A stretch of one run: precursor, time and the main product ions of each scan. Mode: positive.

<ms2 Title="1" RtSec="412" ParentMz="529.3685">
<mz>98.9823 106.0466 117.0726 118.0743 121.0640 122.0703 123.1131 133.0845 135.0790 147.0794 148.0843 155.0085 163.1086 165.0903 173.0199 177.1109 184.0717 209.1158 219.2086 247.2053 248.2119 251.1216 253.1353 267.2707 285.2802 291.2293 301.1379 303.2835 341.3022 342.3047 343.3085 354.2988 355.3008 403.2247 421.2682 422.2743</mz>
<intensity>8.1 5.3 5.7 5.7 23.9 5.1 5.0 26.5 11.1 11.6 5.2 17.7 5.8 23.2 16.3 15.3 17.8 7.8 5.7 36.4 9.1 5.6 6.5 5.3 5.3 20.7 4.9 5.3 100.0 48.2 15.5 12.9 8.6 5.0 7.0 5.2</intensity>
</ms2>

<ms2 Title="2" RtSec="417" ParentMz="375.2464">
<mz>93.0732 105.0672 119.0837 121.1023 123.0863 126.9847 136.9239 137.1271 142.9985 151.1113 165.1683 171.0766 172.0803 177.9839 187.0790 199.1122 200.0172 204.1531 245.0658 248.0983 249.1077 263.0742 275.9707 277.1309 278.1378 281.0958 282.9854 283.0656 289.1371 290.8843 299.0190 307.1765 313.1932 318.1799 332.9919 375.2465</mz>
<intensity>1.9 1.6 1.5 2.0 1.6 2.0 1.7 1.6 1.9 1.6 1.5 1.8 1.9 1.5 1.7 1.6 2.2 1.6 1.6 2.2 11.5 1.6 1.7 1.9 1.6 3.0 1.7 1.5 3.3 1.6 1.6 1.7 1.9 2.6 1.9 100.0</intensity>
</ms2>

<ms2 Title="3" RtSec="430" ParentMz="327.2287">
<mz>103.0567 115.9627 121.1018 137.1260 146.0609 155.0004 166.9937 174.9358 181.1017 187.0073 187.1126 188.1125 188.1534 195.9932 199.0186 203.1111 205.1141 207.0192 212.9875 214.0884 215.8898 217.1560 234.0364 236.0110 239.1419 251.0884 252.0721 256.0642 260.0396 264.0746 268.8214 277.0440 291.1072 293.1967 325.2189 327.2296</mz>
<intensity>6.2 8.4 7.8 7.1 6.6 6.7 6.6 7.0 7.2 6.8 10.5 6.5 6.5 7.2 7.0 8.5 7.9 7.7 8.8 6.2 6.5 7.0 8.2 6.8 7.0 6.9 6.9 7.6 7.8 7.1 7.0 6.3 6.2 8.4 6.2 100.0</intensity>
</ms2>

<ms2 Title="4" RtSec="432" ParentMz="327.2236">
<mz>93.0687 100.9552 102.1088 109.1011 114.9652 115.9584 121.0630 123.0236 125.0581 131.0863 133.0600 135.0762 139.0437 151.0735 156.1111 167.1066 170.1524 181.0105 182.1596 187.1096 195.0784 197.1243 202.9095 213.0421 215.8880 215.9094 217.8779 222.9405 233.0682 243.8800 245.0641 268.2927 272.0827 284.1348 309.1691 327.2214</mz>
<intensity>8.3 8.0 7.8 8.1 9.3 7.8 8.0 8.5 8.8 8.5 13.3 8.4 8.1 8.1 7.8 8.4 9.0 7.9 8.3 22.1 9.6 7.5 11.0 8.0 15.0 7.4 7.6 8.3 7.4 10.8 8.6 8.5 7.8 7.8 7.9 100.0</intensity>
</ms2>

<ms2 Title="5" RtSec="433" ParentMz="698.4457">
<mz>111.1127 174.1320 184.0703 185.0746 198.0855 222.0871 225.1451 242.1324 245.1232 261.0910 282.1096 301.1265 310.1781 341.2998 354.1202 369.1998 375.2527 382.9083 397.1813 407.0824 419.1697 419.2068 425.3255 439.3335 440.3416 456.1145 478.3185 513.3151 513.4637 514.3637 541.1677 550.3369 592.3513 654.0973 664.4405 665.4449</mz>
<intensity>2.4 2.7 100.0 8.4 2.4 7.9 2.4 2.4 2.5 2.4 2.8 3.5 2.4 2.7 4.1 2.6 2.5 2.6 2.9 2.8 3.8 3.0 3.2 13.1 3.1 2.7 5.7 2.4 2.9 2.6 2.5 3.8 2.4 2.7 12.8 2.6</intensity>
</ms2>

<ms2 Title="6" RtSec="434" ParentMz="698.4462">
<mz>84.0043 113.0952 124.9974 133.0595 153.0934 173.0783 184.0701 185.0733 222.0480 222.0895 240.0923 265.2572 290.9263 310.1659 334.2929 341.1246 368.1404 375.2411 383.1690 439.3322 440.3434 446.6782 463.2038 466.2421 487.5493 492.0672 514.3358 519.6621 537.3244 550.3331 551.3386 649.4045 650.4186 664.4385 665.4459 698.4493</mz>
<intensity>3.0 2.5 4.0 3.6 2.6 2.5 100.0 5.4 2.3 4.1 3.1 2.5 2.4 3.4 2.6 2.7 3.6 3.8 2.4 12.9 4.9 2.6 4.4 2.6 2.9 2.4 2.5 2.4 5.3 4.7 2.9 5.1 3.9 6.6 6.1 9.4</intensity>
</ms2>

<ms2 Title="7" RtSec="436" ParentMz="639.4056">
<mz>83.9019 104.1078 124.9990 162.0578 177.1142 181.0884 184.0717 185.0765 197.1136 225.0534 268.0758 271.9987 272.0741 305.2409 321.2357 327.2249 328.1856 331.2218 335.2586 337.2159 339.2165 357.1686 376.2537 377.1847 400.0334 448.0772 449.0876 453.3548 458.8793 475.8873 495.3746 497.3876 540.7048 579.5245 637.4210 639.4090</mz>
<intensity>7.0 7.3 12.4 6.4 6.5 6.7 97.9 16.2 6.8 6.1 7.1 7.3 6.9 6.3 8.8 9.1 7.3 12.3 6.6 6.9 6.9 6.2 7.5 6.7 6.4 7.0 6.8 6.4 7.0 7.6 6.4 11.3 6.7 6.3 8.3 100.0</intensity>
</ms2>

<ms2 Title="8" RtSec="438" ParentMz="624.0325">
<mz>289.9443 291.9354 327.2270 331.9526 333.9463 393.9719 413.9755 415.9726 455.9864 457.9828 475.9937 477.9884 540.0045 541.0075 558.0147 622.0291 624.0333</mz>
<intensity>1.0 1.3 1.8 2.1 1.0 3.8 2.1 1.9 3.5 1.4 3.6 5.0 14.2 1.6 4.7 100.0 3.3</intensity>
</ms2>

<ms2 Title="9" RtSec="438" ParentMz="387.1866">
<mz>73.9032 103.0673 107.0837 108.0893 110.1073 119.0845 120.0869 131.0456 135.0790 136.1181 140.9796 147.0935 151.9962 159.0757 174.0116 175.0130 178.0916 181.0230 184.0694 185.0661 188.7974 191.1618 196.9962 203.0401 205.1272 225.0738 231.0737 236.1419 242.1636 261.1556 273.9914 275.0646 290.1338 294.9444 327.2246 331.1267</mz>
<intensity>9.5 10.4 43.3 10.0 10.4 59.2 18.9 9.5 40.2 9.5 9.7 10.1 10.6 10.1 10.1 100.0 9.7 10.1 10.0 10.9 11.2 11.2 12.8 11.6 9.7 15.2 17.4 10.4 11.2 10.0 10.7 21.6 10.7 9.8 13.5 41.2</intensity>
</ms2>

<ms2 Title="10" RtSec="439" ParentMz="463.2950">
<mz>111.0408 133.0655 141.0541 142.0606 156.0714 157.0141 167.0400 175.0130 176.0173 186.0829 199.0914 205.0475 212.9931 215.0827 231.0767 250.1187 253.0530 275.0616 276.0723 277.1988 303.9665 309.1179 310.1268 331.1255 332.1264 333.1286 337.1598 353.1021 377.1905 387.1841 388.1877 389.2241 409.1681 410.1719 418.0890 463.2956</mz>
<intensity>1.9 1.4 1.6 2.4 2.6 1.5 1.4 5.7 1.6 2.1 2.4 1.4 2.0 1.6 1.8 2.0 1.8 4.6 2.2 1.6 1.4 3.0 2.4 16.8 6.0 2.0 2.1 3.0 3.1 7.0 5.4 1.5 11.1 4.8 1.4 100.0</intensity>
</ms2>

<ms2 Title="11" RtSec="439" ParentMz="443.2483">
<mz>101.0572 135.0777 142.0745 144.8672 148.1199 149.0927 166.8962 168.0795 175.0128 176.0147 181.0232 193.0236 227.0425 228.0425 231.0744 247.2009 248.1985 275.0635 276.0720 277.0628 278.2223 283.0673 321.2108 328.2274 330.1703 331.1248 331.2114 332.1284 333.1330 338.7894 343.8092 344.3586 361.8300 387.1871 388.1880 396.1605</mz>
<intensity>2.7 2.5 1.5 1.5 1.7 1.7 1.7 1.5 62.0 3.9 4.4 3.2 6.6 2.9 11.9 2.9 2.2 27.6 2.4 2.2 1.6 1.8 1.7 2.5 1.6 100.0 2.0 17.8 2.1 1.7 1.9 1.8 1.6 21.5 5.9 1.7</intensity>
</ms2>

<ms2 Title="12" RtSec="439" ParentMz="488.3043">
<mz>101.0578 103.0523 120.0885 123.0745 133.0625 133.0845 137.0608 146.8858 149.0163 152.0550 156.9693 175.0132 176.0139 179.1031 181.1051 193.1201 219.1463 221.1577 231.0731 266.0156 275.0624 309.1311 315.1750 325.9867 331.1244 332.1299 333.1327 333.1604 337.2037 339.2129 363.4312 373.2252 387.1864 388.1900 407.7048 486.0325</mz>
<intensity>4.4 3.4 3.5 3.5 5.2 3.1 4.7 3.1 2.8 3.0 2.8 22.6 4.0 19.4 2.9 2.8 2.8 3.4 9.1 2.8 14.6 2.8 4.5 3.0 100.0 20.8 5.1 2.9 5.3 4.5 3.0 3.5 64.8 12.6 2.7 2.8</intensity>
</ms2>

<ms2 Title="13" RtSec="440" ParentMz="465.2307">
<mz>141.9537 142.0579 146.0705 155.0056 161.0956 167.1025 203.0070 203.0514 210.0482 211.1839 237.0500 237.1234 238.0119 238.0641 241.0544 253.0555 278.8062 294.3076 309.1167 313.3195 337.1483 345.2371 353.1062 358.0062 363.1394 379.1649 402.7341 409.1677 410.1682 419.8995 436.3875 450.1049 463.2075 463.2953 463.3744 465.2288</mz>
<intensity>2.9 1.8 3.1 1.8 6.9 1.8 2.4 1.7 1.9 2.3 1.7 2.0 2.0 3.7 2.1 2.2 1.8 4.1 5.3 1.9 1.9 2.1 2.2 2.0 1.8 1.9 1.8 17.5 5.0 2.1 2.2 1.8 3.0 72.5 1.9 100.0</intensity>
</ms2>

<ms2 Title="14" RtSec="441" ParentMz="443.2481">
<mz>101.0582 107.0153 107.0482 114.0912 134.0894 137.0053 143.9261 147.0801 147.1161 166.0908 169.0206 175.0119 176.0145 181.0247 184.0686 199.0355 203.1392 209.1111 227.0443 228.0468 231.0724 232.0799 249.0813 271.1481 275.0640 276.0666 277.0725 299.0001 313.2687 329.1382 331.0824 331.1248 332.1295 333.1332 387.1847 388.1898</mz>
<intensity>5.5 2.3 2.0 2.2 1.9 1.8 2.0 2.5 4.2 2.3 3.3 58.3 7.6 3.3 2.3 2.7 1.9 2.3 9.6 2.4 13.9 2.8 2.3 1.9 19.2 2.3 1.9 1.8 1.9 2.1 2.1 100.0 13.1 5.3 16.4 7.3</intensity>
</ms2>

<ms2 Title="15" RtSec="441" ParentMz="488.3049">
<mz>119.0830 135.0833 137.0623 146.9778 174.0562 175.0113 179.1059 189.1226 192.7729 193.0186 231.0764 233.9326 255.1166 267.0833 271.1317 275.0620 276.0648 301.1314 314.2722 327.2261 331.1238 332.1274 333.1339 333.1822 339.1334 347.1081 355.0262 355.2147 358.1416 362.8932 373.2175 387.1858 388.1871 389.1898 403.1901 443.1569</mz>
<intensity>2.5 2.7 4.5 3.2 2.8 20.0 2.4 2.6 2.7 2.7 18.4 2.5 2.3 2.7 2.3 11.8 4.2 4.2 2.5 2.7 100.0 15.8 4.1 2.5 2.5 2.7 2.5 4.1 3.4 2.3 2.4 42.7 10.0 3.9 2.6 3.7</intensity>
</ms2>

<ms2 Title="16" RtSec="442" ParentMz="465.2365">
<mz>128.8427 133.0645 147.1139 161.0955 164.0400 166.0344 168.9981 171.0624 186.0815 187.0970 188.0444 191.1454 236.9862 243.1227 252.9818 253.0663 294.1096 294.3143 309.1157 333.1436 338.1654 352.1012 353.1071 369.0758 375.1862 377.1844 379.2011 381.2020 381.7873 391.2321 409.1740 410.1781 438.0065 463.2523 463.3013 465.2349</mz>
<intensity>3.1 2.7 3.0 6.8 2.9 3.2 3.0 3.1 2.7 3.0 3.6 2.7 2.7 2.8 2.9 2.7 3.3 4.9 5.5 2.7 3.5 2.9 3.1 3.0 3.1 3.6 3.0 3.0 2.8 3.2 25.7 3.4 2.8 3.8 100.0 86.5</intensity>
</ms2>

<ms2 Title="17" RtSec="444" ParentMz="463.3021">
<mz>58.0745 111.0380 119.0869 136.9315 142.0671 156.0714 173.0087 173.1003 174.8990 175.0133 186.0842 186.9719 201.1103 208.1734 211.0108 211.0669 217.0535 219.0377 220.1776 231.0764 239.0899 243.1182 275.0668 294.3117 313.0341 322.9409 327.1812 331.1299 332.1353 337.1685 345.1928 377.1899 387.1946 409.1811 414.9146 463.3015</mz>
<intensity>2.0 2.1 2.3 2.3 2.0 2.0 3.2 2.0 2.1 2.9 4.0 2.3 2.8 2.4 2.1 2.0 2.2 2.0 2.2 4.7 2.0 2.3 4.1 2.1 2.0 2.9 2.1 6.5 2.8 4.0 3.0 2.3 4.9 3.1 2.1 100.0</intensity>
</ms2>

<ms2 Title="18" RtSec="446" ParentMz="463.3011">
<mz>121.1019 136.9313 141.9648 151.1518 156.0119 156.0720 171.0067 184.0732 198.0440 205.0876 205.8313 210.9705 221.1492 265.8511 269.0889 281.1786 291.2668 292.2942 293.0131 294.3140 301.1602 331.1329 337.1634 338.1684 340.2596 353.1184 372.1816 377.1982 387.1851 388.1963 390.4034 391.1972 400.8409 403.2801 409.1729 463.3018</mz>
<intensity>3.1 4.0 3.3 5.7 2.9 4.0 2.6 4.0 2.6 2.6 2.7 2.6 3.3 2.7 2.6 2.6 2.7 2.8 2.6 8.5 2.8 9.3 5.5 3.1 2.6 2.9 2.6 3.2 4.1 2.6 2.9 2.9 2.8 2.8 3.9 100.0</intensity>
</ms2>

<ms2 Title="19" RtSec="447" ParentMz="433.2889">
<mz>95.0851 112.0510 113.0024 121.0678 139.0789 155.0116 163.1452 169.0272 171.0606 171.9960 183.0318 184.0132 185.9766 191.1033 195.1327 203.0250 207.1252 215.0378 216.9145 241.0335 245.1616 255.1301 257.0737 293.1361 321.2414 333.1781 337.1928 347.1768 351.2553 360.9968 373.1880 389.1752 409.1953 410.2013 414.3889 433.2905</mz>
<intensity>4.1 5.4 4.7 4.4 4.9 4.3 4.1 10.3 8.2 6.2 4.3 4.2 4.1 4.5 4.3 4.7 4.3 4.1 4.5 4.5 4.9 4.1 4.3 7.8 9.7 4.4 4.6 4.5 4.3 5.3 8.3 4.1 5.3 5.7 4.3 100.0</intensity>
</ms2>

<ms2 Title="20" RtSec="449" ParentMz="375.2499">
<mz>102.9679 107.0484 114.9693 124.9997 143.0016 145.0275 145.9890 161.0085 161.9592 163.0156 168.9853 174.9833 176.8975 178.9967 181.0244 181.0752 205.0576 208.9056 229.0761 239.2408 240.0809 249.0402 249.1143 257.9190 261.0698 265.0557 265.0966 266.1592 272.8289 286.9174 295.1984 309.9194 323.1700 331.2015 331.2853 375.2503</mz>
<intensity>8.9 8.1 7.7 9.9 8.7 8.3 8.6 8.5 8.0 8.7 7.8 12.6 8.7 11.5 7.8 8.5 10.2 7.7 11.2 8.5 8.2 11.8 7.7 8.7 7.7 11.8 8.6 7.8 8.6 8.2 9.6 8.2 9.6 8.3 8.6 100.0</intensity>
</ms2>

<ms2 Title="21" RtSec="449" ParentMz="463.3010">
<mz>105.0744 110.0694 114.0886 121.0648 135.0826 137.0772 143.0665 155.9300 186.0855 187.1462 192.9499 194.1251 203.1708 204.0472 215.0961 221.8860 228.9769 238.0832 253.1497 254.8857 278.9865 292.0681 295.0993 299.8957 327.2313 331.1351 332.7123 336.1401 352.9264 364.2900 383.2234 393.7689 409.1779 431.1904 437.8905 463.3014</mz>
<intensity>5.4 4.3 4.1 4.1 11.3 4.3 3.8 3.7 4.0 4.3 4.3 5.0 3.7 4.0 4.3 3.8 7.3 3.9 3.8 4.6 4.3 3.8 4.1 3.9 6.2 6.2 4.5 4.0 4.3 4.1 4.1 4.5 4.5 4.5 4.4 100.0</intensity>
</ms2>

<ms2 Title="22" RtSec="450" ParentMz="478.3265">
<mz>137.1308 152.0599 156.0743 163.0159 185.0285 190.9588 197.9295 205.0167 206.9795 212.0634 226.9392 235.1937 239.2440 241.0522 249.0447 254.0392 258.9002 270.0454 276.1254 303.0019 303.0953 309.8880 313.0382 320.7305 334.9751 337.1643 343.8701 348.0368 359.2467 362.2897 374.1825 383.2768 383.8296 396.1273 439.9696 478.3258</mz>
<intensity>15.7 15.1 15.1 18.6 15.1 14.9 15.1 22.0 15.1 16.4 14.9 18.3 16.2 16.4 18.6 15.4 15.4 17.2 15.4 18.8 17.5 15.1 15.4 15.9 18.3 31.6 15.9 15.7 16.2 17.5 19.6 17.8 17.0 17.0 16.7 100.0</intensity>
</ms2>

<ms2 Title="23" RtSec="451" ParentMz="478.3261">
<mz>97.9656 98.9834 124.0243 171.0146 187.9438 222.0637 225.0387 230.1997 238.9673 240.0440 241.3052 243.8469 256.8922 289.2149 308.3327 312.0050 314.0165 317.0779 336.1475 338.1833 360.0533 371.9595 375.0904 377.1911 387.3776 390.4077 399.2350 412.7963 422.2720 430.1509 439.1483 447.2742 449.1764 451.1485 476.3474 478.3199</mz>
<intensity>15.8 36.6 15.8 16.1 15.6 16.4 18.3 17.2 16.1 15.6 18.6 15.6 17.5 15.6 16.4 15.8 16.1 21.9 20.2 18.6 17.5 18.3 15.6 24.0 15.6 15.6 16.7 16.1 17.7 15.8 18.8 22.4 19.7 16.9 17.2 100.0</intensity>
</ms2>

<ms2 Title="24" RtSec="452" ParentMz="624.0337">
<mz>125.9905 184.0706 289.9459 321.2371 327.2284 331.9540 333.9498 351.9594 393.9700 413.9766 415.9753 455.9858 475.9929 477.9881 540.0059 541.0067 558.0164 622.0288 624.0300</mz>
<intensity>1.5 1.1 1.2 1.1 2.7 1.9 1.0 1.5 3.5 1.7 1.9 2.8 2.7 5.5 13.8 2.2 3.9 100.0 2.2</intensity>
</ms2>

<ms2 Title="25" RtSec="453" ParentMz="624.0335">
<mz>125.9918 184.0718 274.9320 287.9483 289.9431 327.2293 331.9536 351.9584 353.9555 373.9647 393.9703 413.9761 415.9724 455.9865 457.9762 475.9937 477.9881 540.0054 541.0079 558.0128 602.0240 622.0292 622.1425 624.0338</mz>
<intensity>1.1 1.5 1.1 1.1 1.5 2.5 1.7 2.0 1.7 1.6 6.5 1.5 2.2 4.5 1.6 4.1 6.6 11.4 2.4 4.6 1.3 100.0 1.4 3.1</intensity>
</ms2>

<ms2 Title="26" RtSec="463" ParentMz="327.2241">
<mz>103.0511 115.9606 128.9650 133.0605 156.0988 163.1147 181.0134 186.2206 187.1051 190.8705 192.8656 193.0495 196.1378 197.0296 197.1273 202.8688 203.1732 204.8653 215.8862 216.8892 219.1727 220.8591 229.9276 236.9214 236.9581 251.0154 267.8927 269.9233 284.9230 294.1724 303.2798 305.0348 310.7583 315.1714 325.1331 327.2233</mz>
<intensity>8.4 8.4 9.7 8.7 9.4 8.7 15.0 24.6 8.6 10.5 9.5 9.4 10.3 9.4 11.5 8.6 10.8 8.6 17.3 10.7 8.6 9.0 9.0 8.7 11.8 9.0 9.0 9.5 10.5 8.9 9.5 10.2 10.7 8.6 9.7 100.0</intensity>
</ms2>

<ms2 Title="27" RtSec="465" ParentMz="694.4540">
<mz>98.9761 100.9455 119.0854 149.9158 171.1025 184.0706 185.0740 186.0751 189.1048 217.1533 258.1286 261.2172 263.2064 282.1090 317.1974 322.2408 327.2325 337.2021 355.2218 367.1665 374.7466 380.1879 406.8994 412.8593 419.3073 442.4426 492.9865 506.3469 510.5197 511.3900 512.3944 591.0963 602.0149 619.9973 639.3748 694.4591</mz>
<intensity>3.0 3.2 2.7 2.9 3.4 100.0 14.7 4.0 2.9 2.9 5.6 2.7 3.3 2.7 3.3 3.8 7.4 2.8 2.7 2.7 2.9 2.7 3.0 2.9 2.9 2.8 3.0 3.1 2.9 11.0 3.9 2.7 3.9 3.5 3.1 7.9</intensity>
</ms2>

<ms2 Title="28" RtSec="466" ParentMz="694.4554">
<mz>105.0668 105.1137 107.0833 124.9968 125.0941 130.0692 130.8365 146.9785 171.0973 172.1187 184.0709 185.0750 185.1881 189.1073 217.1550 222.1109 245.1418 249.2617 251.9363 325.2950 327.2247 328.9513 333.1900 337.2625 355.2142 363.2803 365.2872 389.2617 425.2080 435.3300 496.4481 509.3524 511.3882 512.3965 553.2961 694.4555</mz>
<intensity>3.1 3.0 3.3 4.9 7.6 2.9 3.0 3.0 5.0 3.1 100.0 4.7 3.1 6.3 3.2 3.1 2.9 2.9 3.2 3.9 11.2 2.9 3.1 3.0 4.2 4.9 2.9 3.2 2.9 3.6 3.1 2.9 24.2 5.5 2.9 11.4</intensity>
</ms2>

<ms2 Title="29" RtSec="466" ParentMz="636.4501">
<mz>98.9879 123.1343 131.0413 166.0604 173.1111 184.0694 185.0765 194.0919 195.1124 198.1505 203.1311 227.1246 268.0331 270.1820 288.1031 294.0104 315.2214 327.2249 331.4109 338.9803 345.9361 364.3229 394.1995 418.2767 426.3113 449.1786 466.2261 468.2068 482.3594 491.0816 493.3827 494.3882 496.2576 498.3720 634.4534 636.4515</mz>
<intensity>5.9 6.9 5.3 5.7 5.0 100.0 13.0 5.2 5.6 5.1 5.2 5.0 5.4 5.3 5.1 5.8 6.0 7.2 5.3 5.0 5.4 5.1 5.5 5.1 5.3 5.0 5.5 5.0 8.0 5.1 17.5 7.7 5.2 7.1 5.1 5.4</intensity>
</ms2>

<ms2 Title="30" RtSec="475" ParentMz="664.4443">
<mz>109.1004 133.0651 137.0591 139.1099 141.0862 165.0885 169.0476 177.1119 180.0869 184.0704 193.1212 235.1416 247.1261 268.1765 327.2252 332.8274 335.2469 337.2261 338.1977 367.2426 380.2383 389.2663 416.1818 422.7197 438.8501 462.0809 484.0199 507.0135 507.9360 537.3246 558.0168 622.0195 623.0303 650.6423 662.4816 664.4406</mz>
<intensity>6.7 6.5 6.7 6.3 6.8 6.3 7.0 7.2 6.8 100.0 7.0 6.4 6.5 6.6 8.1 6.6 6.6 7.7 6.4 6.9 6.5 6.7 6.7 7.1 6.5 7.5 7.1 6.8 7.2 6.4 7.9 64.6 6.5 6.4 8.4 13.6</intensity>
</ms2>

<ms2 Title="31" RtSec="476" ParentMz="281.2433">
<mz>95.9638 109.0982 121.0269 133.1040 139.1145 143.8811 149.0208 151.0251 155.9825 156.8881 157.0119 159.0309 159.8893 172.8654 175.8971 177.0351 178.0999 186.9478 187.9355 192.8912 199.9284 202.1719 204.9340 209.8752 212.8832 214.8716 218.8660 221.0339 223.1223 225.1220 231.8854 235.8889 238.8810 241.0610 259.8567 273.1239</mz>
<intensity>8.6 9.2 15.7 8.8 11.0 9.5 100.0 8.3 9.5 11.0 9.5 9.1 8.3 10.2 14.1 9.7 11.6 11.3 14.6 8.5 8.5 8.6 8.6 9.7 9.4 9.8 15.1 9.1 8.8 9.4 10.5 8.6 8.5 8.8 8.6 8.6</intensity>
</ms2>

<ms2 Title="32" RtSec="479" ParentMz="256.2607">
<mz>92.0462 102.0905 107.0795 115.9623 117.0683 117.9578 119.0922 128.0609 128.1047 147.1062 151.9209 156.8874 158.1531 160.1487 168.9912 169.0506 169.9330 170.0497 175.1488 177.1637 181.1266 181.1721 182.1053 186.0064 189.1535 189.8615 192.8709 192.9063 193.9983 199.8531 210.8829 221.8983 228.8810 237.1061 239.1633 256.2601</mz>
<intensity>10.2 9.0 9.2 15.2 9.2 27.9 10.0 9.2 11.5 10.4 9.2 19.2 10.7 10.9 11.4 9.2 9.2 9.4 12.2 9.2 10.9 10.4 12.0 13.7 9.2 27.2 16.2 20.6 11.2 9.2 12.2 10.2 12.9 9.9 12.9 100.0</intensity>
</ms2>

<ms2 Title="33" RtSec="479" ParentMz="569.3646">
<mz>115.9612 135.0793 139.9908 166.1274 184.0165 184.0662 188.0080 189.0086 193.1548 194.0326 196.0330 196.1081 205.1595 217.0162 249.1117 265.1163 265.1594 267.1527 282.1228 297.2031 319.1521 344.1168 350.1608 351.3111 360.1760 372.1853 372.6609 385.2244 392.4403 393.3110 408.2447 421.9282 425.2173 437.2162 566.2720 566.3759</mz>
<intensity>53.7 46.3 47.6 43.6 63.8 43.6 72.5 44.3 54.4 55.0 43.6 44.3 59.7 43.6 45.7 43.6 48.3 45.7 100.0 43.6 69.1 43.6 87.3 45.7 52.4 45.0 46.3 44.3 47.0 51.7 44.3 47.6 49.7 56.4 44.3 57.7</intensity>
</ms2>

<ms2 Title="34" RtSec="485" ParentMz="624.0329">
<mz>287.9456 289.9424 331.9542 351.9599 373.9663 393.9702 413.9751 415.9706 455.9860 457.9782 475.9917 477.9878 540.0052 541.0083 558.0180 622.0289 622.1178 624.0317</mz>
<intensity>1.3 1.2 1.6 1.5 1.0 3.2 2.6 2.1 4.1 1.3 3.1 5.9 12.7 2.0 5.1 100.0 1.3 2.3</intensity>
</ms2>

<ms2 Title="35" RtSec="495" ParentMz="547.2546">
<mz>97.0640 99.0421 119.0829 121.0901 133.0584 136.9271 160.1313 179.1019 184.0692 207.9962 223.1998 225.0299 229.1424 233.1314 249.1207 277.1332 289.0553 293.2256 298.0836 304.1472 313.2094 334.1774 337.1599 337.1907 344.8755 345.2410 362.0458 376.0784 390.7550 450.1300 466.7229 478.7980 489.7201 510.0645 529.4773 545.3944</mz>
<intensity>10.4 11.3 100.0 10.1 30.6 11.3 11.5 11.8 23.9 14.5 10.6 12.1 13.6 10.6 10.4 10.4 12.6 10.3 13.6 10.8 12.3 10.4 12.3 12.8 10.9 11.6 10.6 10.6 12.0 13.5 11.1 10.6 13.0 12.1 16.2 20.2</intensity>
</ms2>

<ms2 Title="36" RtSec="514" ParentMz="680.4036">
<mz>109.0993 125.0097 126.0654 151.1475 155.0060 155.1023 173.1149 179.1005 183.9973 184.0707 185.0722 187.1437 205.1236 220.1721 229.1388 231.1556 242.1378 252.1855 268.2678 293.1728 341.3010 351.2456 357.1841 379.2812 384.2491 391.3024 405.1734 433.0607 495.3952 496.4005 497.3958 545.3257 564.4333 637.2959 656.9653 678.4702</mz>
<intensity>5.7 3.3 5.6 3.9 5.9 14.3 6.0 5.5 3.4 100.0 9.8 3.6 5.0 3.6 4.6 3.2 6.4 3.3 5.7 3.7 5.1 6.5 5.1 4.0 3.7 3.5 3.6 3.3 34.6 13.9 5.4 3.6 5.8 4.4 3.5 6.6</intensity>
</ms2>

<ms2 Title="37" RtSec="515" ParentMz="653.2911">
<mz>53.0825 147.1108 169.0943 181.0221 183.0217 184.0695 239.0425 249.2525 283.1067 311.0998 313.1158 321.2339 327.2288 328.0545 333.1650 337.1533 339.1652 351.2472 367.1680 369.1771 370.1744 377.0880 382.2140 406.0861 409.0718 423.3332 431.1683 468.3707 474.8456 541.1668 543.1769 597.2232 598.2365 599.2377 637.2759 653.2914</mz>
<intensity>14.3 17.9 13.2 33.3 14.3 41.7 17.0 15.0 13.3 14.3 22.7 23.4 26.3 12.6 13.2 14.3 15.7 30.7 37.3 66.0 27.1 18.7 13.9 15.2 15.0 13.2 12.6 19.2 12.6 28.5 21.8 100.0 24.5 15.0 16.3 44.1</intensity>
</ms2>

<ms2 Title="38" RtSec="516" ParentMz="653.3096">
<mz>175.0149 181.0286 184.0802 185.0828 229.0668 241.9673 267.1155 281.1000 283.1102 284.1158 311.1048 313.1212 314.1273 321.0418 321.2342 331.1384 336.1857 337.0953 351.2599 353.0135 367.1721 369.1880 370.1928 377.1050 440.7640 508.7444 532.3896 533.7251 541.1826 542.1827 597.2468 598.2452 599.2697 640.3290 649.1465 653.3096</mz>
<intensity>10.8 52.1 38.6 10.4 15.3 9.5 11.5 14.9 15.6 10.6 11.6 38.7 11.2 9.4 9.5 15.9 9.3 9.4 11.5 17.1 30.3 100.0 16.9 9.5 9.4 10.8 9.1 9.7 25.0 13.2 73.0 20.0 11.5 12.0 10.8 68.9</intensity>
</ms2>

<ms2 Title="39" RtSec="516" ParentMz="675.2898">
<mz>103.9503 124.0197 125.0001 162.0302 166.1474 169.0863 184.0765 184.1133 213.0115 221.1155 223.1409 269.2369 289.1857 319.2351 329.2461 336.1747 337.2106 340.2313 347.0010 349.3080 351.2542 360.3987 365.1223 422.8754 451.1658 471.1463 472.1325 495.4198 502.6741 524.7669 525.5367 565.7965 598.2474 660.5098 673.4616 675.2917</mz>
<intensity>5.7 4.1 4.0 4.1 3.9 4.0 84.8 5.0 3.9 4.3 4.7 4.0 3.9 4.7 4.3 5.8 4.8 4.3 4.5 3.9 4.9 4.5 4.2 4.2 4.5 6.6 5.2 4.3 4.1 4.1 3.9 4.1 5.3 3.9 4.3 100.0</intensity>
</ms2>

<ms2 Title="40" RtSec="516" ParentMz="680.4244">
<mz>95.0847 109.1035 112.0865 123.1115 137.1009 155.1086 161.1223 173.1228 184.0765 185.0833 186.0766 195.1460 200.1143 208.1483 217.1627 229.1467 242.1408 253.1980 261.0612 283.1232 306.8874 323.2179 334.2568 335.2569 337.1777 345.2592 351.2531 396.1431 399.3010 456.3315 495.4111 496.4125 565.8343 578.3525 677.2967 678.4906</mz>
<intensity>3.2 5.9 3.3 3.6 3.5 5.7 3.2 3.2 100.0 6.8 3.2 3.6 3.4 3.2 3.6 4.0 4.3 3.3 3.2 3.8 3.1 3.4 3.8 4.7 3.4 3.4 7.9 3.2 4.0 3.2 41.9 12.6 3.9 3.8 8.7 13.2</intensity>
</ms2>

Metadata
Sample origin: Homo sapiens
Mass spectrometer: maXis
Sample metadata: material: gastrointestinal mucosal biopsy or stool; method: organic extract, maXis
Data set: Human dataset
Tags: Human, Gastrointestinal tract
